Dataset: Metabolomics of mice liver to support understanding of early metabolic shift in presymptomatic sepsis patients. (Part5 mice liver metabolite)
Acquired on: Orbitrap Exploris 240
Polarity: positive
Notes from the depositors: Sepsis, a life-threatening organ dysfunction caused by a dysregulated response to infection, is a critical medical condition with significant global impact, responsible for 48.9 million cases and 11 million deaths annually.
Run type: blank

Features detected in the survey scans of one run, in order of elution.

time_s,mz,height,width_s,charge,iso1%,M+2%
361,296.899,3.2e4,78,-,-,-
361,197.128,2.3e4,18,-,-,-
361,267.232,2.2e4,25,-,-,-
361,305.179,2.0e4,15,-,-,-
361,187.144,1.8e4,17,-,-,-
361,195.113,4.9e4,4,-,-,-
361,266.175,3.0e4,5,-,-,-
361,94.065,2.6e4,30,-,-,-
361,282.222,2.0e4,32,-,-,-
361,279.093,1.8e4,6,-,-,-
363,269.197,6.0e4,4,-,-,-
363,164.093,3.5e4,5,-,-,-
363,75.100,2.7e4,88,-,-,-
363,266.873,2.1e4,32,-,-,-
363,191.000,1.9e4,4,-,-,-
363,313.186,3.8e5,4,1,14,-
363,208.133,1.3e5,6,1,13,-
363,330.212,1.3e5,5,-,-,-
364,347.145,1.3e5,4,-,-,-
364,170.081,2.3e4,60,-,-,-
364,154.086,2.2e4,34,-,-,-
365,168.138,5.4e4,12,-,-,-
365,89.079,2.2e4,22,-,-,-
365,270.279,1.9e4,14,-,-,-
365,130.032,2.4e4,39,-,-,-
365,143.107,1.9e4,34,-,-,-
366,157.083,1.9e5,7,-,-,-
366,328.160,1.1e5,3,-,-,-
367,388.254,2.7e5,3,-,-,-
367,135.102,2.6e5,8,-,-,-
367,152.128,6.3e4,7,-,-,-
367,240.144,3.5e4,7,-,-,-
367,272.258,2.2e4,25,-,-,-
367,241.105,2.2e4,10,-,-,-
368,113.096,3.8e5,5,1,8,-
368,222.149,3.8e5,3,1,15,-
368,158.118,2.7e5,6,1,10,-
368,117.091,1.9e5,8,-,-,-
368,203.139,1.7e5,5,-,-,-
368,177.112,1.5e5,3,-,-,-
368,203.091,9.3e4,3,-,-,-
368,219.123,5.5e4,7,-,-,-
368,481.817,3.3e4,55,-,-,-
368,286.186,3.1e4,3,-,-,-
368,237.133,2.0e4,6,-,-,-
368,313.186,3.5e5,3,-,-,-
368,241.095,7.5e4,6,-,-,-
368,125.107,5.5e4,6,-,-,-
368,227.089,4.5e4,10,-,-,-
368,256.263,2.4e4,48,-,-,-
368,521.773,2.1e4,16,-,-,-
368,244.154,2.1e4,5,-,-,-
369,297.154,3.7e5,3,-,-,-
369,233.102,4.3e4,3,-,-,-
369,273.095,3.9e4,4,-,-,-
369,161.117,3.8e4,3,-,-,-
369,220.170,3.7e4,3,-,-,-
369,109.076,2.4e4,27,-,-,-
369,336.803,2.3e4,11,-,-,-
369,230.890,2.3e4,13,-,-,-
369,162.112,2.0e4,37,-,-,-
370,282.170,2.1e5,3,-,-,-
370,103.039,2.2e4,11,-,-,-
370,85.028,2.0e4,38,-,-,-
370,179.128,1.7e5,3,-,-,-
370,184.144,9.6e4,5,-,-,-
370,201.110,5.2e4,3,-,-,-
370,119.070,3.3e4,26,-,-,-
370,139.123,3.1e4,11,-,-,-
370,100.039,2.4e4,44,-,-,-
370,394.830,2.1e4,9,-,-,-
371,112.076,3.0e4,36,-,-,-
371,110.060,2.3e4,53,-,-,-
372,209.138,3.8e5,3,-,-,-
372,177.076,1.0e5,4,-,-,-
372,67.054,3.9e4,19,-,-,-
372,231.121,3.8e4,3,-,-,-
372,241.216,3.3e4,325,-,-,-
372,141.031,2.6e4,32,-,-,-
372,121.065,2.1e4,10,-,-,-
372,279.093,1.9e4,9,-,-,-
372,171.115,1.3e5,3,-,-,-
372,156.152,5.9e4,3,-,-,-
372,160.133,5.7e4,3,-,-,-
372,326.269,2.8e4,67,-,-,-
372,163.123,2.3e4,11,-,-,-
372,99.055,2.2e4,50,-,-,-
372,172.097,2.0e4,30,-,-,-
373,173.081,4.9e4,8,-,-,-
373,216.123,3.6e4,8,-,-,-
373,119.019,3.6e4,77,-,-,-
373,145.967,2.8e4,151,-,-,-
373,181.086,2.7e4,6,-,-,-
373,137.060,2.6e4,7,-,-,-
373,152.100,2.4e4,15,-,-,-
373,195.063,2.1e4,3,-,-,-
373,97.101,1.9e4,5,-,-,-
374,374.239,2.7e5,4,1,18,-
374,432.280,1.7e5,3,-,-,-
374,357.212,1.6e5,5,-,-,-
374,190.107,3.8e4,3,-,-,-
374,145.086,2.5e4,20,-,-,-
374,138.055,2.3e4,9,-,-,-
374,499.765,2.0e4,5,-,-,-
374,264.159,3.7e4,8,-,-,-
374,237.221,3.5e4,71,-,-,-
374,270.279,2.1e4,6,-,-,-
374,297.242,2.1e4,38,-,-,-
374,237.133,1.9e4,6,-,-,-
375,185.128,2.8e4,50,-,-,-
375,224.114,2.3e4,5,-,-,-
375,151.061,1.8e4,4,-,-,-
376,372.186,3.4e5,3,-,-,-
376,187.144,1.7e5,4,-,-,-
376,170.118,1.2e5,4,-,-,-
376,197.078,3.6e4,15,-,-,-
376,233.102,3.4e4,5,-,-,-
376,89.079,2.0e4,9,-,-,-
376,214.107,2.9e4,9,-,-,-
376,151.985,2.1e4,19,-,-,-
377,209.138,3.1e5,4,-,-,-
377,232.170,2.6e4,6,-,-,-
377,273.095,2.2e4,4,-,-,-
378,143.064,3.4e4,17,-,-,-
378,162.128,2.8e4,28,-,-,-
378,174.112,2.6e4,5,-,-,-
378,130.032,2.5e4,22,-,-,-
378,103.039,2.0e4,3,-,-,-
379,330.212,1.9e5,4,-,-,-
379,341.181,1.1e5,4,-,-,-
379,231.170,8.2e4,3,-,-,-
379,263.149,5.4e4,4,-,-,-
379,233.175,4.9e4,335,-,-,-
379,257.211,2.3e4,13,-,-,-
379,227.175,3.8e5,4,1,13,-
379,169.086,2.8e5,4,1,12,-
379,476.307,8.6e4,3,-,-,-
379,109.076,2.0e4,6,-,-,-
380,183.102,4.2e5,5,1,12,-
380,199.144,1.4e5,4,-,-,-
380,109.065,1.2e5,4,-,-,-
380,284.170,1.2e5,2,-,-,-
380,204.123,1.1e5,4,-,-,-
380,266.147,1.1e5,4,-,-,-
380,267.144,9.4e4,4,-,-,-
380,154.123,6.4e4,4,-,-,-
380,244.166,5.4e4,3,-,-,-
380,230.139,2.2e4,7,-,-,-
381,152.020,9.7e4,4,-,-,-
381,103.075,5.4e4,56,-,-,-
381,140.107,3.3e4,6,-,-,-
381,127.039,2.8e4,9,-,-,-
381,200.184,2.6e4,68,-,-,-
381,139.050,2.5e4,14,-,-,-
381,370.295,2.3e4,49,-,-,-
381,239.137,2.7e5,4,-,-,-
381,418.265,2.6e5,4,1,17,-
381,172.133,1.7e5,4,-,-,-
381,112.112,4.8e4,5,-,-,-
381,401.238,4.7e4,4,-,-,-
381,342.170,3.7e4,3,-,-,-
381,134.997,3.5e4,75,-,-,-
381,177.993,2.3e4,53,-,-,-
381,600.698,2.1e4,17,-,-,-
381,269.136,2.0e4,4,-,-,-
381,119.070,1.9e4,11,-,-,-
382,225.110,1.2e5,56,-,-,-
382,287.081,8.2e4,3,-,-,-
382,211.094,6.9e4,54,-,-,-
383,416.213,2.9e5,4,-,-,-
383,138.128,2.0e4,13,-,-,-
384,283.213,1.2e5,3,-,-,-
384,188.152,1.0e5,3,-,-,-
384,216.123,4.2e4,8,-,-,-
384,160.097,2.1e4,9,-,-,-
384,102.091,1.2e5,38,-,-,-
384,269.211,2.4e4,57,-,-,-
384,281.247,2.3e4,7,-,-,-
384,184.076,2.3e4,4,-,-,-
384,304.821,2.0e4,6,-,-,-
385,278.233,1.4e5,4,-,-,-
385,211.144,9.7e4,5,-,-,-
385,197.128,7.3e4,4,-,-,-
385,237.133,5.2e4,4,-,-,-
385,246.206,5.0e4,4,-,-,-
385,448.275,4.2e4,3,-,-,-
385,210.113,2.7e4,25,-,-,-
385,294.865,2.2e4,4,-,-,-
385,181.122,1.9e4,4,-,-,-
386,165.031,2.6e4,3,-,-,-
386,135.080,2.4e4,8,-,-,-
386,234.134,2.0e4,4,-,-,-
386,374.239,1.3e5,4,-,-,-
386,129.055,9.4e4,4,-,-,-
386,175.090,6.7e4,114,-,-,-
387,279.134,1.7e5,3,-,-,-
387,484.828,2.8e4,10,-,-,-
388,156.102,2.2e5,4,-,-,-
388,462.291,1.1e5,4,-,-,-
388,298.097,9.3e4,2,-,-,-
388,174.112,7.0e4,4,-,-,-
388,125.060,4.5e4,40,-,-,-
389,114.066,8.4e4,68,-,-,-
389,122.060,4.0e4,8,-,-,-
389,188.143,3.2e4,20,-,-,-
389,172.097,2.4e4,13,-,-,-
389,138.091,2.2e4,11,-,-,-
389,328.196,1.8e5,3,-,-,-
389,460.239,1.8e5,3,-,-,-
389,222.149,1.5e5,5,-,-,-
389,180.099,9.4e4,4,-,-,-
389,141.000,5.5e4,342,-,-,-
389,202.180,3.3e4,77,-,-,-
389,172.141,3.0e4,60,-,-,-
389,198.112,2.5e4,15,-,-,-
389,182.154,2.4e4,9,-,-,-
389,215.070,2.1e4,14,-,-,-
389,129.102,2.0e4,6,-,-,-
390,158.118,1.6e5,5,-,-,-
390,212.126,5.4e4,4,-,-,-
390,517.778,4.6e4,77,-,-,-
390,244.154,2.6e4,8,-,-,-
390,138.055,2.5e4,11,-,-,-
390,215.128,2.4e4,6,-,-,-
390,130.123,2.2e4,7,-,-,-
390,279.093,2.1e4,8,-,-,-
391,218.139,7.7e4,3,-,-,-
391,179.128,6.7e4,8,-,-,-
391,209.165,5.0e4,3,-,-,-
391,182.009,2.4e4,19,-,-,-
391,111.117,2.0e4,4,-,-,-
391,665.289,8.2e4,3,2,77,-
391,191.128,7.4e4,5,-,-,-
391,125.032,5.2e4,68,-,-,-
391,132.066,2.9e4,23,-,-,-
391,290.160,2.8e4,4,-,-,-
391,145.086,2.8e4,21,-,-,-
391,154.086,2.3e4,5,-,-,-
391,381.800,2.1e4,5,-,-,-
392,673.357,1.8e5,3,2,59,-
392,297.191,1.6e5,3,-,-,-
392,314.217,1.5e5,3,-,-,-
392,160.133,1.1e5,3,-,-,-
392,114.128,7.8e4,3,-,-,-
392,163.075,2.7e4,12,-,-,-
393,99.044,1.5e5,7,-,-,-
393,506.317,6.0e4,3,-,-,-
393,257.100,4.5e4,4,-,-,-
393,177.139,2.6e4,17,-,-,-
393,420.319,2.3e4,27,-,-,-
393,167.070,2.1e4,8,-,-,-
393,281.248,2.0e4,4,-,-,-
393,418.265,1.9e5,3,-,-,-
393,195.088,1.8e5,3,-,-,-
393,213.073,9.6e4,3,-,-,-
393,622.856,7.9e4,3,-,-,-
393,190.159,4.5e4,30,-,-,-
393,168.138,4.4e4,13,-,-,-
393,191.154,3.8e4,29,-,-,-
393,127.087,2.9e4,35,-,-,-
393,239.089,2.5e4,26,-,-,-
393,481.818,2.4e4,6,-,-,-
393,112.076,2.3e4,4,-,-,-
393,164.128,2.0e4,3,-,-,-
394,504.265,1.4e5,3,-,-,-
394,197.080,6.5e4,3,-,-,-
394,106.086,3.8e4,84,-,-,-
394,342.212,3.5e4,3,-,-,-
394,241.105,3.3e4,33,-,-,-
394,110.060,2.8e4,12,-,-,-
395,223.154,2.6e5,5,1,10,-
395,415.254,9.5e4,2,-,-,-
395,170.154,3.3e4,15,-,-,-
395,121.065,2.6e4,22,-,-,-
395,138.091,2.3e4,4,-,-,-
395,358.207,2.1e4,5,-,-,-
395,386.135,2.6e5,3,2,35,-
395,115.037,1.1e5,86,-,-,-
395,335.223,6.3e4,2,-,-,-
395,132.102,5.3e4,342,-,-,-
395,155.070,4.0e4,47,-,-,-
395,177.102,3.2e4,3,-,-,-
395,355.288,3.0e4,79,-,-,-
395,230.890,2.4e4,27,-,-,-
395,192.123,1.9e4,4,-,-,-
396,372.223,2.4e5,3,-,-,-
396,177.091,8.7e4,3,-,-,-
396,230.175,6.5e4,3,-,-,-
396,152.969,3.7e4,70,-,-,-
396,155.118,3.7e4,14,-,-,-
396,209.154,2.0e4,6,-,-,-
397,490.286,3.7e5,3,1,20,-
397,225.160,2.6e5,3,-,-,-
397,312.165,8.7e4,3,-,-,-
397,253.216,3.1e4,75,-,-,-
397,267.120,3.0e4,22,-,-,-
397,177.993,2.7e4,10,-,-,-
397,215.070,2.6e4,5,-,-,-
397,119.070,2.0e4,6,-,-,-
398,187.096,2.3e5,3,-,-,-
398,111.080,1.2e5,28,-,-,-
398,363.249,1.1e5,3,-,-,-
398,99.080,7.2e4,32,-,-,-
398,209.078,7.0e4,9,-,-,-
398,245.137,3.9e4,11,-,-,-
398,314.175,1.2e5,4,-,-,-
398,462.291,1.1e5,3,-,-,-
398,548.291,8.9e4,3,-,-,-
398,136.076,6.7e4,8,-,-,-
398,168.066,6.4e4,4,-,-,-
398,216.159,2.7e4,4,-,-,-
398,281.248,2.4e4,5,-,-,-
399,334.222,3.5e5,4,-,-,-
399,262.165,3.3e5,3,-,-,-
399,358.244,1.2e5,3,-,-,-
399,284.147,6.3e4,3,-,-,-
400,212.118,1.3e5,4,-,-,-
400,201.196,1.3e5,2,-,-,-
400,350.254,1.2e5,4,-,-,-
400,200.165,3.4e4,12,-,-,-
400,365.105,3.4e4,51,-,-,-
400,216.123,2.0e4,4,-,-,-
400,199.126,1.8e5,22,-,-,-
400,160.133,1.6e5,4,-,-,-
400,142.123,1.3e5,4,-,-,-
400,244.154,7.0e4,8,-,-,-
400,248.113,6.7e4,20,-,-,-
400,189.112,4.9e4,10,-,-,-
400,162.055,3.5e4,6,-,-,-
400,205.047,3.4e4,11,-,-,-
400,336.931,2.9e4,36,-,-,-
401,534.312,2.7e5,3,1,25,-
401,198.160,2.5e5,3,-,-,-
401,253.116,1.8e5,4,-,-,-
401,186.112,1.3e5,4,-,-,-
401,213.160,8.3e4,128,-,-,-
401,297.228,6.1e4,3,-,-,-
401,231.134,6.0e4,4,-,-,-
401,386.239,3.3e4,3,-,-,-
401,224.956,3.0e4,40,-,-,-
401,181.116,2.9e4,12,-,-,-
402,416.249,2.4e5,3,-,-,-
402,444.223,3.2e4,3,-,-,-
402,257.211,2.0e4,3,-,-,-
402,267.180,3.5e5,4,1,13,-
402,143.107,2.1e5,24,-,-,-
402,165.091,2.1e5,6,-,-,-
402,506.317,1.1e5,3,-,-,-
402,148.039,1.0e5,5,-,-,-
402,144.102,6.0e4,42,-,-,-
402,284.207,3.8e4,8,-,-,-
402,271.227,2.7e4,29,-,-,-
402,170.081,2.4e4,4,-,-,-
402,160.097,2.0e4,8,-,-,-
403,356.192,8.8e4,3,-,-,-
403,737.412,6.4e4,3,-,-,-
403,253.068,6.3e4,23,-,-,-
403,149.117,5.7e4,3,-,-,-
403,170.021,4.5e4,3,-,-,-
403,85.028,3.6e4,36,-,-,-
403,285.094,3.5e4,13,-,-,-
403,253.105,3.5e4,10,-,-,-
403,210.112,3.4e4,6,-,-,-
403,332.860,3.1e4,53,-,-,-
403,256.154,2.8e4,6,-,-,-
403,255.157,2.7e4,31,-,-,-
403,195.149,2.6e4,3,-,-,-
404,73.065,1.8e5,7,-,-,-
404,679.397,1.5e5,3,2,87,-
404,129.091,1.0e5,5,-,-,-
404,696.623,9.8e4,3,-,-,-
404,402.270,8.7e4,3,-,-,-
404,331.079,7.2e4,5,-,-,-
404,207.099,6.5e4,6,-,-,-
404,280.139,4.8e4,10,-,-,-
404,168.110,3.9e4,6,-,-,-
404,182.009,2.8e4,13,-,-,-
404,270.279,2.6e4,7,-,-,-
404,112.076,2.5e4,6,-,-,-
404,306.191,4.0e5,3,-,-,-
404,578.340,1.7e5,3,-,-,-
404,696.874,1.4e5,3,-,-,-
404,194.025,1.3e5,3,-,-,-
404,227.022,8.2e4,5,-,-,-
404,929.164,7.4e4,3,-,-,-
404,113.071,5.3e4,116,-,-,-
404,317.121,4.2e4,8,-,-,-
404,231.086,3.6e4,5,-,-,-
405,310.150,3.2e5,5,1,13,-
405,123.117,3.2e5,3,-,-,-
405,209.115,2.8e5,3,-,-,-
405,169.133,4.8e4,4,-,-,-
405,130.123,3.4e4,17,-,-,-
406,460.275,2.3e5,3,-,-,-
406,156.138,2.9e4,11,-,-,-
406,376.820,2.7e4,75,-,-,-
406,133.101,2.5e4,5,-,-,-
407,233.102,4.0e5,5,1,11,-
407,293.123,2.5e5,5,-,-,-
407,550.343,9.5e4,3,-,-,-
